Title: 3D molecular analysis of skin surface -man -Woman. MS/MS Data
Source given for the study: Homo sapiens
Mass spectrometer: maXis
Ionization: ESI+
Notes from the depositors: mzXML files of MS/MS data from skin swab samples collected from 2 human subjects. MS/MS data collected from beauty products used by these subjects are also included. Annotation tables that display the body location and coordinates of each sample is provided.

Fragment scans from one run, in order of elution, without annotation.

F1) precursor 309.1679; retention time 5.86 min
Product m/z | 309.168 | 307.185 | 301.865 | 297.881 | 261.147 | 258.120 | 254.129 | 250.146 | 249.145 | 245.116 | 234.225 | 171.206 | 166.124 | 134.901
intensity | 100 | 9 | 7 | 4 | 7 | 4 | 4 | 6 | 27 | 5 | 5 | 4 | 4 | 4

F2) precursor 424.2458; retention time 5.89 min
Product m/z | 424.244 | 415.081 | 406.781 | 358.150 | 314.142 | 313.137 | 311.106 | 295.187 | 294.182 | 250.147 | 200.135 | 154.053 | 153.054 | 135.113
intensity | 86 | 12 | 15 | 11 | 11 | 29 | 13 | 37 | 100 | 14 | 12 | 11 | 14 | 12

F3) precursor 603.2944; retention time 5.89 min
Product m/z | 530.796 | 380.951 | 377.131 | 370.876 | 315.144 | 314.148 | 313.140 | 309.165 | 303.163 | 275.125 | 193.055 | 177.105 | 141.828 | 112.117
intensity | 16 | 16 | 20 | 14 | 20 | 46 | 100 | 15 | 14 | 13 | 21 | 17 | 16 | 19

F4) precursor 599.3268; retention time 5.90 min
Product m/z | 597.174 | 465.202 | 435.072 | 391.906 | 365.129 | 343.149 | 313.141 | 310.166 | 309.162 | 306.140 | 278.051 | 259.942 | 216.981 | 197.136
intensity | 44 | 37 | 35 | 45 | 37 | 45 | 100 | 42 | 83 | 51 | 47 | 46 | 44 | 44

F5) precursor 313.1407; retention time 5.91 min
Product m/z | 313.139 | 311.119 | 288.120 | 287.245 | 277.225 | 272.894 | 272.174 | 271.174 | 270.100 | 227.012 | 221.081 | 150.055 | 149.059 | 141.044
intensity | 100 | 11 | 11 | 11 | 21 | 15 | 10 | 17 | 14 | 18 | 11 | 12 | 14 | 14

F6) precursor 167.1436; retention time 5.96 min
Product m/z | 167.142 | 164.820 | 150.135 | 149.134 | 149.021 | 132.129 | 128.950 | 125.982 | 122.103 | 121.104 | 111.079 | 107.954 | 107.083
intensity | 100 | 26 | 30 | 62 | 35 | 23 | 30 | 7 | 35 | 39 | 23 | 31 | 26

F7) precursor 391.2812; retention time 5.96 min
Product m/z | 389.161 | 383.204 | 351.880 | 259.978 | 249.193 | 226.147 | 225.147 | 209.134 | 208.142 | 207.230 | 207.135 | 171.021 | 154.085 | 76.005
intensity | 8 | 10 | 7 | 9 | 8 | 7 | 9 | 10 | 22 | 8 | 100 | 9 | 14 | 9

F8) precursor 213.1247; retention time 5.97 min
Product m/z | 213.126 | 200.101 | 197.161 | 197.029 | 195.104 | 194.127 | 139.999 | 76.978
intensity | 100 | 44 | 25 | 26 | 42 | 29 | 20 | 39

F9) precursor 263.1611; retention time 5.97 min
Product m/z | 263.164 | 261.136 | 223.098 | 222.181 | 217.145 | 216.108 | 207.128 | 181.054 | 179.022 | 167.082 | 157.014 | 135.079 | 102.921
intensity | 100 | 31 | 24 | 24 | 45 | 16 | 31 | 36 | 15 | 36 | 27 | 38 | 24

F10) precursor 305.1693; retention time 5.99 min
Product m/z | 305.168 | 289.151 | 275.167 | 273.081 | 267.160 | 261.150 | 259.163 | 258.154 | 249.146 | 246.161 | 245.144 | 171.018 | 160.190 | 105.066
intensity | 100 | 35 | 31 | 34 | 36 | 29 | 29 | 27 | 32 | 25 | 37 | 46 | 43 | 35

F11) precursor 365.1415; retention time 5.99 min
Product m/z | 347.109 | 335.993 | 332.155 | 330.163 | 327.341 | 326.096 | 324.900 | 321.116 | 294.236 | 282.964 | 250.168 | 249.149 | 219.070 | 218.093
intensity | 87 | 66 | 66 | 47 | 67 | 51 | 60 | 82 | 58 | 25 | 100 | 75 | 64 | 51

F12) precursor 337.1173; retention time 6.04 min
Product m/z | 335.374 | 334.147 | 324.098 | 319.265 | 297.181 | 296.179 | 296.039 | 222.944 | 135.120 | 117.067 | 91.050
intensity | 83 | 98 | 96 | 21 | 60 | 77 | 100 | 27 | 73 | 63 | 96

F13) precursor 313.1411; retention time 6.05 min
Product m/z | 313.139 | 311.212 | 311.179 | 275.134 | 254.179 | 253.178 | 248.139 | 245.147 | 242.255 | 232.886 | 176.226 | 149.178 | 149.064 | 105.032
intensity | 100 | 20 | 14 | 13 | 13 | 18 | 20 | 14 | 16 | 19 | 16 | 23 | 12 | 16

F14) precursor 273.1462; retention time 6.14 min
Product m/z | 273.145 | 266.838 | 255.068 | 255.005 | 233.071 | 232.837 | 219.878 | 201.087 | 200.140 | 191.072 | 165.052 | 125.980 | 105.067 | 105.001
intensity | 100 | 9 | 10 | 13 | 10 | 9 | 9 | 9 | 12 | 9 | 11 | 14 | 9 | 10

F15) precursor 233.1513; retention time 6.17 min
Product m/z | 231.018 | 224.017 | 221.102 | 216.140 | 215.140 | 212.129 | 202.116 | 193.165 | 191.179 | 80.886
intensity | 36 | 37 | 23 | 43 | 100 | 29 | 36 | 36 | 28 | 37

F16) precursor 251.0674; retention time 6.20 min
Product m/z | 251.067 | 249.144 | 247.145 | 226.970 | 221.133 | 220.891 | 203.124 | 197.155 | 189.052 | 175.141 | 155.037 | 145.910 | 143.070 | 116.063
intensity | 78 | 100 | 39 | 45 | 51 | 45 | 51 | 49 | 39 | 43 | 38 | 38 | 43 | 36

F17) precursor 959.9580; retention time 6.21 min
Product m/z | 959.962 | 910.705 | 892.251 | 890.279 | 825.059 | 816.249 | 778.639 | 759.898 | 672.709 | 669.703 | 616.742 | 580.894 | 226.951 | 95.891
intensity | 100 | 41 | 45 | 46 | 43 | 37 | 46 | 38 | 43 | 33 | 45 | 45 | 34 | 45

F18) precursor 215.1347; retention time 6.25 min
Product m/z | 215.137 | 213.119 | 199.176 | 176.990 | 172.087 | 107.087 | 91.052
intensity | 100 | 22 | 38 | 31 | 33 | 25 | 24

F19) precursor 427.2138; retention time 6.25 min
Product m/z | 427.215 | 425.292 | 425.212 | 421.034 | 387.168 | 384.100 | 366.686 | 292.100 | 288.076 | 272.854 | 231.097 | 220.948 | 155.958 | 92.982
intensity | 100 | 11 | 12 | 11 | 16 | 10 | 19 | 13 | 11 | 10 | 12 | 16 | 11 | 20

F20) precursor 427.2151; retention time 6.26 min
Product m/z | 427.214 | 425.284 | 390.300 | 387.173 | 358.150 | 313.176 | 296.193 | 288.932 | 246.305 | 242.056 | 226.947 | 213.117 | 175.783 | 135.053
intensity | 100 | 23 | 25 | 23 | 27 | 25 | 20 | 20 | 21 | 24 | 18 | 21 | 18 | 18

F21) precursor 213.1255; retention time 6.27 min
Product m/z | 194.055 | 193.116 | 172.076
intensity | 70 | 98 | 100

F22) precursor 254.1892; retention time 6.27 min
Product m/z | 254.190 | 252.203 | 227.143 | 224.152 | 217.198 | 215.140 | 212.115 | 184.111 | 183.117 | 169.108 | 159.096 | 154.080 | 131.074 | 117.071
intensity | 66 | 44 | 44 | 41 | 44 | 100 | 42 | 46 | 38 | 47 | 45 | 47 | 40 | 48

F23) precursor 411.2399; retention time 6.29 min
Product m/z | 411.237 | 409.291 | 409.210 | 396.265 | 396.218 | 373.164 | 361.238 | 341.221 | 297.188 | 289.142 | 287.685 | 284.010 | 226.944 | 135.058
intensity | 100 | 18 | 20 | 17 | 17 | 22 | 20 | 24 | 21 | 20 | 20 | 27 | 17 | 23

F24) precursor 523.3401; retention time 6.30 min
Product m/z | 521.315 | 498.485 | 442.490 | 413.255 | 394.915 | 297.183 | 294.128 | 289.135 | 288.205 | 258.110 | 250.147 | 249.146 | 147.917 | 146.054
intensity | 29 | 35 | 39 | 31 | 38 | 100 | 37 | 49 | 49 | 38 | 56 | 87 | 32 | 49

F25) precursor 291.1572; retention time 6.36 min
Product m/z | 291.157 | 289.179 | 289.135 | 274.993 | 274.096 | 273.214 | 250.118 | 249.145 | 242.175 | 222.837 | 219.218 | 167.059 | 154.993 | 100.038
intensity | 100 | 5 | 10 | 5 | 5 | 5 | 6 | 8 | 7 | 5 | 5 | 5 | 6 | 8

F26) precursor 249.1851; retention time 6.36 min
Product m/z | 249.185 | 234.926 | 219.071 | 213.230 | 203.176 | 191.179 | 187.981 | 176.975 | 176.147 | 175.144 | 161.131 | 135.053 | 117.077 | 109.101
intensity | 100 | 33 | 33 | 39 | 25 | 24 | 31 | 27 | 23 | 51 | 24 | 35 | 33 | 34

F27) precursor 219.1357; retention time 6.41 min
Product m/z | 217.107 | 207.087 | 198.979 | 165.089 | 149.132 | 135.044 | 128.070 | 123.083
intensity | 63 | 100 | 66 | 89 | 63 | 66 | 79 | 85

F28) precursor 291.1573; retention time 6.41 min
Product m/z | 291.155 | 289.158 | 287.718 | 281.857 | 273.223 | 273.164 | 270.054 | 250.145 | 249.145 | 235.090 | 208.841 | 170.896
intensity | 100 | 16 | 12 | 7 | 13 | 13 | 11 | 13 | 26 | 14 | 10 | 13

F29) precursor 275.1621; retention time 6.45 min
Product m/z | 275.163 | 273.186 | 255.228 | 235.063 | 233.993 | 219.139 | 215.137 | 209.953 | 191.091 | 173.930 | 136.061 | 134.845 | 106.966 | 87.977
intensity | 100 | 42 | 17 | 19 | 17 | 39 | 20 | 18 | 26 | 24 | 24 | 16 | 21 | 18

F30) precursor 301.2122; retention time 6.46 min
Product m/z | 301.211 | 299.308 | 299.098 | 298.964 | 261.186 | 259.250 | 244.024 | 241.153 | 236.925 | 232.953 | 203.003 | 202.901
intensity | 100 | 24 | 15 | 13 | 13 | 10 | 12 | 28 | 18 | 22 | 20 | 33

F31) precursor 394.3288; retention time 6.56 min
Product m/z | 394.327 | 392.303 | 392.214 | 383.707 | 379.217 | 359.156 | 357.901 | 354.296 | 263.132 | 256.890 | 239.986 | 223.051 | 153.062 | 114.921
intensity | 100 | 29 | 23 | 26 | 26 | 18 | 39 | 28 | 34 | 31 | 23 | 28 | 20 | 34

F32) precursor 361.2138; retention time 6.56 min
Product m/z | 359.258 | 359.195 | 359.168 | 305.177 | 263.094 | 249.144 | 226.960 | 136.971 | 135.056 | 133.966
intensity | 49 | 67 | 49 | 39 | 49 | 100 | 78 | 48 | 59 | 71

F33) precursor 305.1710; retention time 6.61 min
Product m/z | 305.171 | 288.154 | 270.142 | 235.133 | 182.058 | 149.089 | 132.040 | 117.064 | 116.106 | 99.055
intensity | 100 | 22 | 15 | 28 | 16 | 15 | 5 | 18 | 30 | 22

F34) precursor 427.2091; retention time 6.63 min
Product m/z | 427.205 | 424.747 | 373.045 | 292.910 | 288.925 | 240.144 | 226.944 | 222.184 | 219.147 | 205.952 | 193.133 | 158.958 | 154.046 | 123.119
intensity | 100 | 20 | 18 | 19 | 19 | 18 | 20 | 22 | 20 | 16 | 20 | 20 | 20 | 21

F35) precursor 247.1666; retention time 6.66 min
Product m/z | 245.260 | 244.148 | 230.157 | 229.160 | 207.174 | 185.094 | 135.050 | 110.095
intensity | 27 | 78 | 82 | 84 | 69 | 82 | 100 | 47

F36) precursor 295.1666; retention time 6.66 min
Product m/z | 295.167 | 275.108 | 265.099 | 265.051 | 261.096 | 244.108 | 239.959 | 214.913 | 213.245 | 203.108 | 202.080 | 149.106 | 130.977 | 127.155
intensity | 100 | 4 | 5 | 4 | 6 | 7 | 7 | 5 | 6 | 5 | 5 | 6 | 5 | 5

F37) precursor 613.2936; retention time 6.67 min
Product m/z | 443.843 | 343.117 | 342.116 | 341.268 | 341.169 | 341.114 | 339.114 | 338.110 | 337.097 | 333.139 | 276.205 | 250.972 | 204.034 | 177.121
intensity | 10 | 10 | 23 | 15 | 22 | 100 | 9 | 24 | 10 | 12 | 12 | 11 | 10 | 12

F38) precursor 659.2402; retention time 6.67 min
Product m/z | 480.179 | 402.202 | 385.198 | 372.899 | 366.135 | 342.124 | 341.165 | 341.115 | 340.790 | 339.109 | 338.096 | 337.100 | 325.921 | 250.062
intensity | 11 | 21 | 11 | 18 | 15 | 72 | 16 | 100 | 15 | 15 | 15 | 26 | 20 | 17

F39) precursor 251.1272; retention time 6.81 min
Product m/z | 251.128 | 249.212 | 249.178 | 249.147 | 241.045 | 235.207 | 233.233 | 233.066 | 205.139 | 161.040 | 135.049
intensity | 13 | 2 | 14 | 100 | 9 | 10 | 11 | 5 | 16 | 8 | 15

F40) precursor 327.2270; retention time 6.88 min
Product m/z | 327.227 | 325.270 | 325.177 | 311.109 | 307.172 | 292.158 | 289.216 | 285.277 | 280.992 | 279.190 | 240.128 | 234.203 | 185.094 | 128.950
intensity | 43 | 18 | 100 | 25 | 16 | 14 | 20 | 20 | 17 | 14 | 23 | 16 | 15 | 18

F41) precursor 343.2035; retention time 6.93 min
Product m/z | 343.204 | 341.676 | 341.270 | 341.201 | 340.838 | 293.019 | 282.911 | 275.204 | 230.070 | 225.127 | 163.082 | 155.073 | 128.894 | 105.032
intensity | 100 | 10 | 56 | 30 | 15 | 33 | 22 | 32 | 24 | 7 | 26 | 28 | 16 | 41

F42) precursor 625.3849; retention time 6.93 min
Product m/z | 625.384 | 554.422 | 497.308 | 418.861 | 337.100 | 330.243 | 328.230 | 328.188 | 327.230 | 325.174 | 298.916 | 265.280 | 241.107 | 185.129
intensity | 6 | 6 | 8 | 8 | 12 | 7 | 21 | 6 | 100 | 8 | 7 | 10 | 6 | 6

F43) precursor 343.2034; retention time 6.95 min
Product m/z | 343.202 | 341.269 | 327.292 | 319.133 | 311.373 | 302.035 | 301.202 | 295.232 | 271.069 | 246.771 | 163.073 | 135.003 | 126.971 | 105.028
intensity | 100 | 10 | 9 | 10 | 9 | 13 | 11 | 8 | 18 | 14 | 21 | 8 | 13 | 9

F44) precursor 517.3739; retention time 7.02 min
Product m/z | 517.375 | 401.189 | 354.892 | 337.137 | 293.210 | 293.169 | 291.148 | 289.202 | 249.165 | 224.745 | 216.079 | 209.987 | 149.103 | 131.081
intensity | 100 | 25 | 25 | 22 | 20 | 29 | 25 | 20 | 28 | 31 | 19 | 21 | 20 | 22

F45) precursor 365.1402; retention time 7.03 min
Product m/z | 363.219 | 363.139 | 349.200 | 347.176 | 344.190 | 326.205 | 326.079 | 317.996 | 294.927 | 263.197 | 250.153 | 226.953 | 158.961 | 143.962
intensity | 62 | 26 | 64 | 49 | 100 | 72 | 62 | 44 | 34 | 56 | 21 | 67 | 41 | 21

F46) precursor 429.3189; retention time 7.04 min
Product m/z | 429.319 | 413.230 | 410.077 | 397.241 | 395.252 | 377.139 | 375.402 | 320.230 | 318.082 | 297.236 | 283.789 | 277.212 | 226.947 | 158.965
intensity | 100 | 8 | 8 | 10 | 7 | 13 | 15 | 11 | 12 | 7 | 13 | 10 | 30 | 14

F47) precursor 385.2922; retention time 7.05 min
Product m/z | 385.294 | 383.263 | 383.209 | 382.745 | 379.148 | 275.199 | 259.218 | 252.877 | 191.061 | 176.113 | 164.931 | 131.104 | 112.035
intensity | 100 | 12 | 5 | 3 | 3 | 11 | 8 | 11 | 13 | 3 | 15 | 11 | 10

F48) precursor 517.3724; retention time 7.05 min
Product m/z | 517.373 | 489.668 | 471.254 | 450.231 | 435.796 | 348.120 | 296.968 | 291.217 | 289.237 | 284.077 | 242.919 | 222.187 | 140.046 | 135.007
intensity | 100 | 27 | 28 | 30 | 25 | 32 | 40 | 27 | 24 | 27 | 31 | 34 | 33 | 27

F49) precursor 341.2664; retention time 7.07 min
Product m/z | 341.264 | 302.741 | 298.710 | 270.156 | 234.798 | 163.073
intensity | 100 | 16 | 16 | 13 | 5 | 11

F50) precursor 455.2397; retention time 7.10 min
Product m/z | 455.242 | 434.889 | 382.285 | 327.114 | 307.179 | 302.072 | 225.151 | 140.070
intensity | 100 | 16 | 13 | 16 | 17 | 5 | 15 | 11

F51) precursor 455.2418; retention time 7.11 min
Product m/z | 455.240 | 453.275 | 435.263 | 405.301 | 382.328 | 309.195 | 306.740 | 300.211 | 298.059 | 239.143 | 226.952 | 221.149 | 213.157 | 158.966
intensity | 100 | 10 | 12 | 12 | 10 | 10 | 13 | 9 | 11 | 21 | 18 | 9 | 10 | 9

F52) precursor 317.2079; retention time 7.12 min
Product m/z | 317.204 | 315.237 | 315.191 | 315.134 | 282.877 | 277.251 | 273.147 | 257.180 | 250.943 | 90.978
intensity | 100 | 14 | 20 | 22 | 9 | 16 | 19 | 19 | 26 | 22

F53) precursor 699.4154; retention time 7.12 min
Product m/z | 690.576 | 425.978 | 371.224 | 369.256 | 365.150 | 362.942 | 362.915 | 352.245 | 338.113 | 337.093 | 288.918 | 287.961 | 270.980 | 226.950
intensity | 86 | 100 | 58 | 80 | 64 | 61 | 58 | 71 | 58 | 58 | 76 | 65 | 73 | 62

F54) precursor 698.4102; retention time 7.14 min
Product m/z | 698.402 | 628.363 | 536.728 | 507.227 | 496.265 | 449.795 | 442.233 | 434.847 | 356.926 | 306.865 | 269.952 | 246.889 | 220.886 | 177.112
intensity | 100 | 15 | 14 | 15 | 14 | 13 | 10 | 14 | 10 | 12 | 11 | 16 | 13 | 19

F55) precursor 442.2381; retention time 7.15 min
Product m/z | 442.235 | 439.291 | 387.125 | 384.014 | 330.191 | 314.171 | 313.201 | 312.171 | 265.173 | 260.221 | 239.930 | 153.052 | 145.098 | 93.969
intensity | 78 | 11 | 9 | 10 | 19 | 11 | 10 | 100 | 11 | 13 | 11 | 24 | 14 | 11

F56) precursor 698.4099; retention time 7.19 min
Product m/z | 698.407 | 656.890 | 554.750 | 443.226 | 372.217 | 371.216 | 361.140 | 352.164 | 337.096 | 300.894 | 226.950 | 220.938 | 122.999 | 118.074
intensity | 100 | 10 | 13 | 11 | 13 | 61 | 27 | 14 | 11 | 11 | 12 | 18 | 12 | 13

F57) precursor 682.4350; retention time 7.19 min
Product m/z | 682.433 | 371.222 | 365.125 | 357.247 | 346.247 | 345.240 | 337.091 | 329.007 | 294.187 | 284.298 | 226.027 | 209.119 | 178.078 | 144.077
intensity | 100 | 8 | 7 | 8 | 9 | 42 | 7 | 8 | 9 | 8 | 7 | 8 | 7 | 7

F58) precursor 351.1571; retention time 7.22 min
Product m/z | 351.156 | 336.274 | 310.203 | 288.140 | 247.120 | 237.148 | 233.120 | 232.124 | 216.041 | 215.213 | 209.117
intensity | 100 | 25 | 13 | 14 | 26 | 26 | 21 | 36 | 34 | 10 | 24

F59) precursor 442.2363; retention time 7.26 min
Product m/z | 442.230 | 426.281 | 421.234 | 327.190 | 314.181 | 313.165 | 312.171 | 269.073 | 209.114 | 176.149 | 154.990 | 153.053 | 113.042 | 107.007
intensity | 100 | 17 | 18 | 16 | 17 | 18 | 47 | 16 | 19 | 21 | 16 | 30 | 21 | 17

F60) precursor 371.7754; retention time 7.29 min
Product m/z | 371.779 | 369.290 | 303.028 | 273.970 | 255.183 | 254.176 | 233.914 | 196.134 | 186.119 | 168.100 | 155.087 | 135.048 | 117.069 | 115.052
intensity | 32 | 33 | 21 | 23 | 22 | 100 | 24 | 20 | 22 | 21 | 23 | 34 | 35 | 22

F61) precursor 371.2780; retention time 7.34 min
Product m/z | 371.281 | 369.289 | 352.264 | 333.146 | 257.186 | 257.145 | 254.177 | 215.142 | 197.122 | 195.121 | 186.115 | 183.923 | 145.072 | 135.053
intensity | 24 | 55 | 19 | 19 | 40 | 35 | 100 | 23 | 39 | 30 | 22 | 19 | 25 | 97

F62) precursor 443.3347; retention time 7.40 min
Product m/z | 443.334 | 441.294 | 363.131 | 333.165 | 324.126 | 308.191 | 307.190 | 290.134 | 271.190 | 262.893 | 260.205 | 259.041 | 219.849 | 117.075
intensity | 100 | 14 | 14 | 25 | 14 | 15 | 15 | 14 | 23 | 13 | 13 | 13 | 18 | 13

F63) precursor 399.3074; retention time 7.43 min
Product m/z | 399.304 | 397.255 | 397.200 | 384.814 | 382.343 | 378.318 | 357.133 | 333.146 | 329.238 | 283.265 | 264.846 | 226.962 | 186.238 | 173.122
intensity | 100 | 10 | 18 | 11 | 11 | 18 | 14 | 14 | 14 | 12 | 20 | 14 | 15 | 13

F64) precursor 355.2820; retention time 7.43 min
Product m/z | 355.277 | 353.281 | 345.838 | 331.324 | 330.380 | 313.295 | 276.844 | 257.195 | 254.150 | 229.291 | 223.166 | 165.959 | 123.041 | 121.036
intensity | 100 | 16 | 13 | 15 | 17 | 10 | 14 | 21 | 11 | 12 | 10 | 13 | 14 | 14

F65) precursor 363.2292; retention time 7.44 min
Product m/z | 361.135 | 344.212 | 343.131 | 312.807 | 296.676 | 294.134 | 273.259 | 249.140 | 243.175 | 230.003 | 228.945 | 226.954 | 158.960 | 153.074
intensity | 35 | 28 | 32 | 31 | 28 | 37 | 34 | 32 | 40 | 50 | 34 | 68 | 100 | 29

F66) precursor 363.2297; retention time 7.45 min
Product m/z | 361.226 | 361.158 | 311.727 | 268.212 | 267.916 | 253.114 | 252.023 | 249.199 | 249.137 | 227.096 | 226.951 | 217.104 | 158.960 | 137.075
intensity | 79 | 67 | 85 | 60 | 100 | 56 | 54 | 50 | 81 | 69 | 58 | 44 | 79 | 94

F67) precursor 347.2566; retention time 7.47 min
Product m/z | 347.256 | 345.232 | 344.153 | 328.325 | 326.747 | 318.841 | 311.211 | 298.688 | 297.156 | 266.182 | 263.258 | 219.085 | 171.023 | 170.080
intensity | 100 | 9 | 6 | 11 | 7 | 8 | 10 | 9 | 10 | 9 | 7 | 7 | 8 | 12

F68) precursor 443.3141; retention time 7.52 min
Product m/z | 443.311 | 429.919 | 387.137 | 361.919 | 355.218 | 339.146 | 333.155 | 260.893 | 246.049 | 175.079 | 157.104 | 156.120 | 135.053 | 97.956
intensity | 100 | 11 | 12 | 13 | 17 | 11 | 26 | 12 | 12 | 14 | 11 | 10 | 12 | 10

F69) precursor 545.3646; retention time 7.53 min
Product m/z | 545.364 | 543.393 | 525.253 | 478.109 | 411.136 | 334.149 | 333.137 | 314.167 | 313.187 | 265.141 | 257.196 | 242.063 | 235.132 | 142.939
intensity | 100 | 41 | 34 | 28 | 28 | 30 | 53 | 30 | 27 | 30 | 34 | 31 | 78 | 26

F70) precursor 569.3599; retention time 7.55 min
Product m/z | 567.412 | 430.934 | 362.940 | 351.163 | 339.138 | 334.149 | 333.144 | 260.207 | 259.198 | 258.196 | 257.191 | 228.189 | 226.953 | 190.923
intensity | 21 | 19 | 54 | 27 | 20 | 26 | 100 | 20 | 94 | 22 | 22 | 18 | 23 | 19

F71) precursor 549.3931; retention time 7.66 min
Product m/z | 331.190 | 314.177 | 313.175 | 312.895 | 288.928 | 277.212 | 261.183 | 261.118 | 260.215 | 259.202 | 259.151 | 246.843 | 221.120 | 162.073
intensity | 14 | 29 | 100 | 8 | 8 | 8 | 10 | 8 | 8 | 64 | 9 | 8 | 8 | 8

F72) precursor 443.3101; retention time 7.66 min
Product m/z | 443.315 | 441.360 | 441.322 | 378.419 | 365.959 | 358.320 | 307.193 | 306.890 | 299.835 | 272.214 | 271.856 | 183.217 | 161.938 | 120.140
intensity | 100 | 6 | 4 | 6 | 5 | 6 | 8 | 7 | 7 | 7 | 5 | 6 | 7 | 11

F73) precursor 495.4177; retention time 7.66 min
Product m/z | 396.221 | 333.154 | 331.188 | 294.941 | 260.212 | 259.201 | 257.187 | 237.226 | 226.958 | 216.931 | 210.074 | 187.970 | 158.968 | 147.081
intensity | 16 | 16 | 15 | 14 | 55 | 100 | 28 | 29 | 28 | 14 | 14 | 19 | 19 | 19

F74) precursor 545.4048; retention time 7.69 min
Product m/z | 545.404 | 543.402 | 537.840 | 501.796 | 497.321 | 463.092 | 437.883 | 349.122 | 332.965 | 313.184 | 302.827 | 259.198 | 253.218 | 145.098
intensity | 100 | 22 | 21 | 26 | 22 | 21 | 31 | 25 | 22 | 35 | 19 | 19 | 33 | 22

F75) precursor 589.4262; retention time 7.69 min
Product m/z | 586.420 | 479.197 | 433.230 | 382.834 | 333.136 | 320.864 | 317.911 | 301.208 | 297.153 | 250.959 | 236.205 | 200.961 | 189.126 | 133.895
intensity | 75 | 83 | 66 | 100 | 64 | 92 | 70 | 58 | 64 | 66 | 89 | 75 | 66 | 66

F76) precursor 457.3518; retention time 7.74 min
Product m/z | 455.207 | 440.344 | 419.354 | 401.173 | 388.847 | 359.692 | 335.367 | 324.163 | 322.852 | 266.212 | 265.219 | 176.946 | 137.073 | 132.996
intensity | 96 | 41 | 80 | 64 | 82 | 55 | 93 | 93 | 82 | 66 | 75 | 100 | 73 | 91

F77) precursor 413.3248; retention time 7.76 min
Product m/z | 411.366 | 411.314 | 349.178 | 294.114 | 223.167 | 183.179 | 162.943 | 132.088
intensity | 100 | 67 | 61 | 29 | 92 | 61 | 69 | 41

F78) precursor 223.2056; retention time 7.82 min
Product m/z | 221.117 | 206.196 | 205.196 | 153.133 | 125.134 | 121.108 | 113.941 | 111.081 | 110.065 | 107.890 | 97.064 | 91.040
intensity | 23 | 21 | 100 | 32 | 31 | 30 | 26 | 20 | 27 | 38 | 31 | 33

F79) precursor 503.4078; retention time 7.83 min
Product m/z | 489.424 | 303.170 | 282.204 | 281.214 | 265.209 | 264.205 | 263.196 | 262.748 | 257.886 | 242.924 | 187.092 | 184.893 | 156.802 | 117.977
intensity | 5 | 6 | 8 | 25 | 16 | 15 | 100 | 6 | 7 | 5 | 6 | 6 | 5 | 6

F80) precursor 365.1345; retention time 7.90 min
Product m/z | 365.135 | 363.252 | 362.248 | 323.216 | 320.838 | 294.937 | 267.232 | 257.148 | 234.977 | 230.248 | 226.950 | 173.130 | 158.964 | 90.978
intensity | 100 | 14 | 12 | 17 | 12 | 13 | 12 | 13 | 14 | 15 | 36 | 13 | 16 | 13

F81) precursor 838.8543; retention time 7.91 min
Product m/z | 836.176 | 836.090 | 803.833 | 797.879 | 732.907 | 702.860 | 640.334 | 432.899 | 337.107 | 265.935 | 227.961 | 226.948 | 200.946 | 158.970
intensity | 44 | 48 | 59 | 47 | 48 | 41 | 51 | 41 | 46 | 53 | 71 | 100 | 52 | 40

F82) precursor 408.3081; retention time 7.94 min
Product m/z | 363.300 | 362.301 | 266.169 | 251.177 | 250.181 | 242.922 | 236.158 | 221.177 | 216.932 | 207.062 | 206.143 | 166.091 | 150.094 | 137.087
intensity | 23 | 18 | 46 | 25 | 85 | 16 | 33 | 100 | 18 | 19 | 31 | 16 | 15 | 14

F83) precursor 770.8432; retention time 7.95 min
Product m/z | 770.847 | 727.327 | 702.848 | 701.684 | 675.374 | 634.882 | 566.907 | 362.927 | 315.846 | 283.280 | 283.008 | 226.954 | 205.087 | 158.961
intensity | 23 | 26 | 42 | 24 | 27 | 28 | 28 | 24 | 22 | 24 | 24 | 100 | 28 | 22

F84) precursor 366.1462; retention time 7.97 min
Product m/z | 364.271 | 364.216 | 355.193 | 354.983 | 320.853 | 312.660 | 309.210 | 165.056
intensity | 81 | 75 | 100 | 29 | 83 | 83 | 65 | 63

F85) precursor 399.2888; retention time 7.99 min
Product m/z | 399.285 | 394.709 | 393.007 | 391.903 | 357.401 | 357.220 | 307.888 | 301.208 | 218.912 | 217.163 | 209.112 | 199.058
intensity | 100 | 13 | 17 | 9 | 25 | 18 | 13 | 16 | 19 | 17 | 22 | 22

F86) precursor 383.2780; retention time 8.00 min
Product m/z | 383.273 | 381.289 | 361.257 | 351.757 | 341.202 | 313.857 | 224.927
intensity | 100 | 36 | 6 | 29 | 22 | 16 | 28

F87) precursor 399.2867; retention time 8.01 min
Product m/z | 399.286 | 397.286 | 397.232 | 395.477 | 306.977 | 263.129 | 260.932 | 244.077 | 235.130 | 230.856 | 221.846 | 209.111 | 198.088 | 162.971
intensity | 100 | 7 | 6 | 6 | 6 | 8 | 7 | 7 | 7 | 7 | 7 | 22 | 8 | 10

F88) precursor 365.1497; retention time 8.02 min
Product m/z | 363.296 | 363.225 | 363.185 | 350.947 | 350.284 | 331.221 | 324.399 | 322.062 | 306.193 | 275.062 | 265.203 | 226.951 | 158.966
intensity | 27 | 31 | 28 | 13 | 6 | 43 | 13 | 10 | 39 | 20 | 39 | 100 | 27

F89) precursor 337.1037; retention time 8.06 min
Product m/z | 337.103 | 334.306 | 316.889 | 294.199 | 290.113 | 265.186
intensity | 100 | 11 | 4 | 8 | 14 | 11

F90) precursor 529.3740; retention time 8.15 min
Product m/z | 529.372 | 526.335 | 487.917 | 430.097 | 408.759 | 366.158 | 362.958 | 338.113 | 306.893 | 271.948 | 269.214 | 262.916 | 226.950 | 156.945
intensity | 100 | 18 | 28 | 17 | 20 | 21 | 28 | 18 | 19 | 22 | 16 | 21 | 16 | 24

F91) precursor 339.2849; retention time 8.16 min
Product m/z | 337.400 | 337.334 | 337.108 | 319.980 | 307.068 | 301.212 | 297.988 | 265.141 | 255.129 | 234.103 | 210.810 | 163.070 | 158.171
intensity | 5 | 19 | 100 | 16 | 25 | 11 | 27 | 23 | 12 | 26 | 18 | 20 | 6
